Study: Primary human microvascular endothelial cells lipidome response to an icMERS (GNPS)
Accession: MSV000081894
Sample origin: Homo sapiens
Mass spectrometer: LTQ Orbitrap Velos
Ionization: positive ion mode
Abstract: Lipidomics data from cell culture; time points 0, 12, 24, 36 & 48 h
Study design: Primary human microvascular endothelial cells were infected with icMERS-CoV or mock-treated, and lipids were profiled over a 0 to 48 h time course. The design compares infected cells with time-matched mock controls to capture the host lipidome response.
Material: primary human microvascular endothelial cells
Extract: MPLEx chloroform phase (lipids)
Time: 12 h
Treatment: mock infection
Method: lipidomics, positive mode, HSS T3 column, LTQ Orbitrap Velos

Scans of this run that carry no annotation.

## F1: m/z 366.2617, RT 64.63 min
#mz|relative abundance
81.9097|0.048
85.1109|0.045
110.9803|0.157
123.1195|0.137
138.1341|0.046
153.0273|0.040
155.0920|0.044
163.1756|0.039
177.2137|0.035
198.1343|0.051
205.2468|0.077
211.2628|0.040
223.2543|0.043
249.2768|0.065
254.2299|0.088
268.2764|0.133
275.3464|0.117
279.2848|0.073
281.2944|0.038
282.3141|0.120
291.3465|0.062
292.3026|0.055
293.3232|0.434
296.3024|0.174
303.0538|0.042
305.2615|0.044
307.1669|0.060
308.3536|0.120
309.1043|0.096
311.3548|0.089
322.3839|0.039
323.4030|0.042
325.2489|0.041
331.4120|0.309
348.3761|0.793
349.3704|1.000

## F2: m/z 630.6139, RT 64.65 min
#mz|relative abundance
252.2675|0.128
264.2672|1.000
282.2778|0.201
612.6053|0.024
630.6155|0.021

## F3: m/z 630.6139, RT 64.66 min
#mz|relative abundance
264.3210|0.684
282.3306|0.060
408.4647|0.020
600.7023|0.160
612.7063|1.000
613.3724|0.026

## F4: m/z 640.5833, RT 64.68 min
#mz|relative abundance
296.3326|0.083
298.3378|0.020
310.3807|0.020
311.3618|0.062
339.3492|0.101
341.3630|0.147
398.4480|0.110
412.4659|0.196
466.5237|0.021
468.5557|0.447
482.5654|0.095
496.6036|0.050
510.5872|0.042
524.6863|0.035
538.6282|0.032
552.6656|0.037
564.7836|0.025
566.7888|0.032
578.7901|0.031
580.7864|0.075
594.7946|0.104
604.8160|0.041
605.6618|0.176
606.8801|0.050
622.7470|1.000
623.6904|0.177

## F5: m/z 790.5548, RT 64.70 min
#mz|relative abundance
124.9992|0.029
184.0726|1.000
185.0761|0.107
186.0768|0.037
283.2620|0.213
605.5449|0.029

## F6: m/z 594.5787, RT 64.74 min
#mz|relative abundance
267.2668|0.028
295.3057|0.028
310.3312|1.000
310.9984|0.025
328.3108|0.345
576.6412|0.021

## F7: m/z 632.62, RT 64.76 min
#mz|relative abundance
95.0848|0.043
97.1004|0.026
109.1004|0.037
121.1005|0.032
135.1164|0.030
252.2675|0.123
253.2710|0.116
254.2741|0.026
264.2673|0.888
265.2706|1.000
266.2737|0.254
282.2779|0.242
283.2810|0.250
284.2836|0.058
613.6073|0.068
614.6129|0.068
632.6255|0.069

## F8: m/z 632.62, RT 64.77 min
#mz|relative abundance
264.3297|0.530
265.3216|0.552
266.2969|0.143
282.3260|0.061
283.3174|0.061
366.4334|0.022
367.4354|0.035
409.4692|0.029
601.7218|0.142
602.6857|0.149
613.6773|0.977
614.6464|1.000
615.3093|0.032

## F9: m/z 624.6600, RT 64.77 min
#mz|relative abundance
296.3304|0.105
297.3338|0.058
298.3279|0.006
300.3254|0.017
301.3286|0.010
310.3095|0.037
311.3131|0.040
312.3253|0.054
352.3928|0.086
353.3957|0.045
356.3879|0.011
357.3910|0.006
366.3720|0.046
367.3754|0.071
368.3873|0.049
578.6226|0.009
588.6423|0.016
605.6411|0.104
606.6520|0.131
607.6555|0.008
624.6592|1.000

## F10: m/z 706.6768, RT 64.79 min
#mz|relative abundance
184.0352|0.549
379.2572|0.036
407.4510|0.133
409.3978|0.129
435.4500|0.043
438.4713|0.052
439.3118|0.026
453.2953|0.024
478.4971|0.040
518.7099|0.024
545.5970|0.024
565.6781|0.091
575.6861|0.038
576.4618|0.028
579.3412|0.147
580.3532|0.633
581.2924|0.044
601.6161|0.262
604.5881|0.029
618.6893|0.035
630.6279|0.395
632.6729|0.043
643.7045|0.035
646.6902|0.090
648.6671|0.693
650.5797|0.081
659.7999|0.030
660.6157|0.025
661.7219|0.028
670.6320|0.108
671.6713|0.233
674.7004|0.042
688.6235|0.733
689.6323|0.604
691.8516|0.025
706.6832|1.000

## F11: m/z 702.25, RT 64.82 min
#mz|relative abundance
147.0651|0.299
149.0441|0.646
149.0617|0.109
150.0437|0.176
151.0409|0.277
207.0311|0.202
208.0319|0.128
209.0276|0.188
221.0834|1.000
222.0837|0.537
223.0798|0.837
224.0809|0.137
225.0421|0.594
225.0756|0.097
226.0423|0.256
227.0383|0.466
228.0387|0.095
239.0938|0.305
240.0938|0.111
241.0904|0.215
281.0490|0.209
282.0503|0.177
283.0470|0.424
284.0475|0.141
285.0447|0.072
295.1020|0.203
296.1026|0.168
297.0995|0.291
298.1008|0.104
299.0590|0.104
299.0977|0.077
300.0614|0.113
301.0575|0.233
357.0669|0.091
371.1183|0.149
373.1160|0.091

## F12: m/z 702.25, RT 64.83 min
#mz|relative abundance
207.1519|0.037
208.2106|0.040
209.0164|0.041
221.0500|0.231
222.0351|0.174
223.0880|0.329
224.0966|0.061
225.0985|0.058
227.0771|0.033
241.0718|0.032
281.0838|0.033
282.0947|0.029
295.0508|0.200
296.1458|0.162
297.0861|0.334
298.0767|0.102
299.1069|0.087
364.4463|0.029
369.1507|0.117
370.1752|0.167
371.1182|0.440
372.1113|0.207
373.1234|0.221
390.3902|0.037
444.2346|0.028
445.1508|0.091
446.1903|0.057
447.2115|0.087
519.2683|0.032
520.2100|0.046
521.1579|0.045
643.6923|0.035
644.6987|0.045
683.6674|0.223
685.0442|1.000
685.7396|0.041

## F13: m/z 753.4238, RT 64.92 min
#mz|relative abundance
339.9796|0.239
361.3629|0.365
379.3499|1.000
380.3539|0.034
697.5618|0.077
735.0733|0.034
736.2964|0.346

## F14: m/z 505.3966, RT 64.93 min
#mz|relative abundance
109.1084|0.076
111.1488|0.051
125.1269|0.079
137.1562|0.097
139.1560|0.057
151.1465|0.108
153.1995|0.035
165.1116|0.101
183.1637|0.030
235.2761|0.028
249.3114|0.043
277.1793|0.040
281.3430|0.036
284.1392|0.031
295.2503|0.042
307.2808|0.034
323.3496|0.065
334.6829|0.029
361.3295|0.036
367.3343|0.029
375.3600|0.030
407.4303|0.066
421.4946|0.057
429.5119|0.032
431.4551|0.064
435.4307|0.052
445.4378|0.029
469.5188|0.057
477.7189|0.029
487.5679|1.000

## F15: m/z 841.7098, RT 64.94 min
#mz|relative abundance
184.0501|1.000
655.7614|0.024
656.6519|0.260
717.7330|0.059
781.8420|0.040
782.7622|0.046
783.8267|0.021
823.1990|0.036
823.8533|0.349

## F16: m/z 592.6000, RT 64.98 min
#mz|relative abundance
265.3086|0.035
295.3370|0.024
298.2908|0.023
532.5608|0.026
534.5299|0.040
536.4790|0.073
546.6262|0.023
556.5573|0.025
557.5724|0.069
560.6985|0.037
564.7014|0.177
565.6636|0.044
574.6115|0.401
575.6028|1.000

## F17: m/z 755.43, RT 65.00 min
#mz|relative abundance
179.9651|0.023
279.2687|0.043
290.9748|0.030
298.2715|0.026
311.2179|0.026
340.0566|0.324
341.1663|0.105
342.0803|0.128
361.4346|0.337
363.3970|0.295
378.7049|0.073
379.3802|0.795
380.4474|0.712
381.4159|0.846
614.7990|0.035
699.5746|0.027
734.8824|0.028
737.0073|0.134
737.8087|0.201
738.5078|1.000

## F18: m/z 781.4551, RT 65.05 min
#mz|relative abundance
389.4421|0.032
390.4124|0.047
392.4131|0.068
393.3893|0.054
420.4789|0.025
421.4252|0.021
508.5777|0.020
639.7199|0.480
640.6960|1.000
656.8152|0.023
657.7248|0.022
737.5873|0.025
762.9994|0.060
763.8563|0.105
764.7138|0.038

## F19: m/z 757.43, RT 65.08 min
#mz|relative abundance
181.2107|0.037
222.1418|0.032
281.0803|0.030
307.3187|0.040
341.1172|0.042
342.0468|0.187
343.0538|0.131
343.9164|0.058
361.3526|0.143
364.3623|0.101
365.3258|0.062
379.4036|0.236
380.4553|0.710
381.4116|1.000
394.4680|0.032
403.2401|0.036
423.3983|0.039
454.3895|0.030
481.5104|0.049
485.4003|0.034
503.2930|0.067
616.5359|0.092
641.7053|0.056
669.8309|0.038
670.7562|0.048
683.7903|0.030
697.7058|0.096
699.8932|0.064
701.7048|0.043
711.5981|0.041
720.0521|0.038
721.8017|0.070
724.6419|0.030
738.8837|0.234
739.7495|0.835
740.4438|0.930

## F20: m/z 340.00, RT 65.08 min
#mz|relative abundance
91.0080|0.039
104.0158|0.036
105.0236|0.045
107.0534|0.013
118.9908|0.016
121.0185|0.040
124.0222|0.022
130.9909|0.575
168.9874|0.021
196.9824|0.112
216.9885|0.034
218.9843|0.069
230.0201|0.047
248.0100|0.015
263.0099|0.035
276.0416|0.561
309.9939|0.014
340.0034|1.000

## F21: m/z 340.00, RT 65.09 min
#mz|relative abundance
104.0629|0.169
121.0814|0.021
131.0588|0.064
168.9668|0.033
197.0319|0.050
218.9674|0.184
234.2916|0.021
262.9759|0.294
276.0099|1.000
280.2499|0.029
284.2165|0.022
322.3807|0.071
323.3795|0.043

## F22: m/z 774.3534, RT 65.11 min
#mz|relative abundance
184.0462|0.346
378.3267|0.031
379.3516|0.032
390.2519|0.043
392.4105|0.036
393.3898|0.050
435.3987|0.022
460.4944|0.025
461.4821|0.055
632.6557|0.071
633.6768|1.000
717.7643|0.023
755.7788|0.208
756.8004|0.111

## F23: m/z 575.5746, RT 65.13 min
#mz|relative abundance
137.1093|0.068
151.1433|0.073
165.1724|0.069
179.1809|0.055
193.1844|0.069
197.1489|0.067
211.1575|0.089
225.2041|0.096
239.2259|0.106
253.2294|0.098
263.2539|0.057
267.2606|0.128
281.2354|0.168
295.2646|0.140
309.2586|0.164
323.3454|0.186
337.3371|0.167
351.3356|0.154
365.3366|0.180
379.3569|0.147
393.3970|0.140
407.4035|0.155
421.4234|0.119
435.4790|0.147
449.4467|0.151
463.4467|0.084
477.4467|0.102
491.4796|0.126
501.5586|0.060
505.4895|0.108
517.5204|0.061
519.5468|0.131
529.6227|0.082
539.5726|0.085
557.6224|1.000
575.5690|0.327

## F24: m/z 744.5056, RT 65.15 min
#mz|relative abundance
109.1001|0.057
118.8676|0.040
123.1171|0.043
134.0601|0.042
150.0741|0.045
184.0725|1.000
190.1855|0.046
282.1266|0.052
299.7164|0.046
381.0349|0.045
465.4866|0.047
507.2990|0.044
542.5430|0.047
603.5328|0.276
636.0695|0.042
730.6611|0.042

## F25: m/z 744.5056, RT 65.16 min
#mz|relative abundance
184.0051|0.142
364.4053|0.053
406.3761|0.020
419.1124|0.025
462.3615|0.031
473.4747|0.021
516.6104|0.041
517.6565|0.032
559.7883|0.020
574.5575|0.021
603.5206|1.000
604.3767|0.025
628.6556|0.023
632.6042|0.020
670.5641|0.032
684.6364|0.048
685.9586|0.022
686.7525|0.078
688.5064|0.021
702.0102|0.023
708.8627|0.043
712.8218|0.039
714.6486|0.021
725.7817|0.166
726.7247|0.675
727.6835|0.108
735.8625|0.025

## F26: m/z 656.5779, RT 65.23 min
#mz|relative abundance
262.2830|0.064
411.3376|0.159
439.3423|1.000
440.0195|0.023
467.4128|0.167
626.6082|0.021
638.6262|0.163

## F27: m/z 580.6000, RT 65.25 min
#mz|relative abundance
123.1157|0.037
167.1503|0.048
313.3297|0.062
314.3468|0.034
506.6090|0.032
527.6429|0.104
534.5463|0.040
545.5695|1.000
546.5547|0.025
561.6568|0.026
562.6485|0.195
563.5905|0.351

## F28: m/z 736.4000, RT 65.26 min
#mz|relative abundance
110.0391|0.020
184.0725|1.000
185.0760|0.292
186.0768|0.119
197.1128|0.037
255.1554|0.158
277.2312|0.022
297.2015|0.053
472.2084|0.021
499.4525|0.023

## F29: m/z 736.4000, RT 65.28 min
#mz|relative abundance
184.0812|0.418
185.1888|0.096
213.2432|0.061
255.2578|0.152
297.2310|0.077
367.3741|0.155
381.3862|0.079
465.4703|0.062
480.6834|0.054
493.5502|0.056
551.6732|0.152
563.9044|0.096
577.6938|0.096
589.7465|0.051
594.9681|0.052
623.8177|0.072
634.6433|0.071
636.2893|0.057
646.4001|0.078
660.8329|0.059
661.7113|0.064
673.8275|0.074
675.7911|0.099
676.8010|0.134
678.9146|0.145
679.7227|0.064
680.7000|0.093
683.5396|0.053
690.6474|0.055
691.6470|0.058
700.9751|0.167
701.7898|0.774
704.5056|0.100
717.7670|0.321
718.8116|1.000
719.6396|0.632

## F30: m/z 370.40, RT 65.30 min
#mz|relative abundance
216.2210|0.833
282.3141|0.201
283.3023|0.207
300.3447|0.210
314.3510|0.191
352.4265|1.000
353.4383|0.195

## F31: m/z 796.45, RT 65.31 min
#mz|relative abundance
184.0311|0.496
264.3008|0.037
391.4748|0.043
392.3828|0.045
406.4651|0.040
467.5248|0.066
477.4030|0.260
495.4953|0.058
496.5167|0.064
497.4966|0.070
521.6588|0.057
522.4653|0.073
523.6046|0.121
537.5077|0.057
549.6179|0.048
551.5836|0.583
578.5314|0.074
579.5297|0.107
615.7953|0.070
617.6926|0.094
641.7038|0.040
655.5849|1.000
665.1251|0.088
737.8716|0.091
738.9059|0.046
739.7540|0.043
740.6993|0.070
743.8864|0.037
747.8878|0.075
753.4740|0.112
760.8484|0.054
761.7834|0.062
763.6683|0.239
777.9251|0.175
778.8596|0.356
779.7352|0.180

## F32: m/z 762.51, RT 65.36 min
#mz|relative abundance
184.0002|0.799
185.0807|0.086
186.0672|0.029
281.1198|0.031
283.0223|0.037
392.3295|0.033
393.4278|0.100
394.4009|0.026
449.4856|0.021
476.5717|0.029
504.2939|0.026
505.1703|0.038
506.5632|0.054
507.2273|0.032
524.4483|0.022
534.5684|0.049
535.7565|0.034
577.5133|1.000
590.7098|0.026
619.6792|0.020
621.6951|0.197
675.0569|0.022
687.7400|0.025
688.6942|0.035
699.7222|0.028
701.7786|0.077
702.7812|0.108
704.7995|0.057
706.6239|0.022
709.7424|0.034
717.8475|0.050
726.9029|0.067
727.8689|0.199
743.9093|0.129
744.8024|0.357
745.7772|0.247

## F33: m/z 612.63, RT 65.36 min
#mz|relative abundance
97.0641|0.033
97.1004|0.022
109.1003|0.025
111.1162|0.023
115.0747|0.163
123.1163|0.020
262.2517|1.000
264.2670|0.044

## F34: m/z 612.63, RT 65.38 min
#mz|relative abundance
262.2348|1.000
264.2901|0.049
357.0739|0.044
368.4397|0.072
524.6260|0.020
547.7311|0.029
577.5316|0.022
594.6732|0.111
595.5358|0.051

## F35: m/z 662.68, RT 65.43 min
#mz|relative abundance
352.3032|0.031
394.4131|0.024
405.3900|0.044
406.3083|0.060
433.2916|0.051
434.3702|0.064
440.2874|0.050
461.4458|0.050
462.4808|0.153
490.4316|0.062
517.5238|0.029
518.5032|0.137
519.5442|0.020
551.3771|0.184
562.7090|0.025
601.9429|0.028
602.6926|0.061
603.6907|0.022
604.6334|0.033
607.3597|1.000
616.7929|0.026
626.6561|0.040
630.5974|0.057
634.9182|0.025
635.8305|0.021
644.6688|0.798
645.5696|0.142

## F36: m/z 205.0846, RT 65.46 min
#mz|relative abundance
135.1166|1.000

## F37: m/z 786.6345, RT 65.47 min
#mz|relative abundance
95.0848|0.045
97.1005|0.031
109.1006|0.040
123.1162|0.024
184.0725|0.534
239.2359|0.024
257.2464|0.051
294.3140|0.050
313.2723|1.000
321.3134|0.029
376.3921|0.076
392.2907|0.103
395.3499|0.630
423.3811|0.113
474.3686|0.187

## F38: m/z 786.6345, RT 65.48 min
#mz|relative abundance
184.0773|0.033
313.2846|0.106
364.2860|0.071
392.2879|0.493
395.3348|0.157
423.3690|0.034
474.3732|1.000
475.0385|0.027
645.5879|0.040
768.6330|0.216

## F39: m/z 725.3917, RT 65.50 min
#mz|relative abundance
309.3166|0.034
333.3763|0.215
339.9141|0.253
351.3013|1.000
361.3864|0.049
362.2880|0.076
364.2488|0.213
365.3331|0.174
457.4105|0.042
459.3624|0.024
483.3115|0.020
513.3962|0.073
539.3544|0.059
608.7252|0.029
613.5717|0.026
627.5861|0.068
651.5188|0.058
664.6363|0.024
665.7382|0.024
666.6109|0.040
667.6379|0.041
668.8032|0.058
669.5231|0.466
680.6416|0.022
690.6379|0.026
697.6475|0.056
706.6125|0.170
707.6652|0.757
708.4114|0.563

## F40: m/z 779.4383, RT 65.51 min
#mz|relative abundance
184.0671|0.030
339.9857|0.136
371.1586|0.031
372.1563|0.023
373.1502|0.028
387.4415|0.025
390.3603|0.022
392.3303|0.032
393.3808|0.025
510.1776|0.024
524.2169|0.022
538.1135|0.021
552.2781|0.037
566.3329|0.026
580.2809|0.052
594.0930|0.040
608.3154|0.047
622.2214|0.064
636.4656|0.038
650.3457|0.058
654.6975|0.052
655.7665|0.038
664.3563|0.045
678.2871|0.033
692.4039|0.043
744.6501|0.179
760.8517|0.066
762.3491|1.000
763.0186|0.047
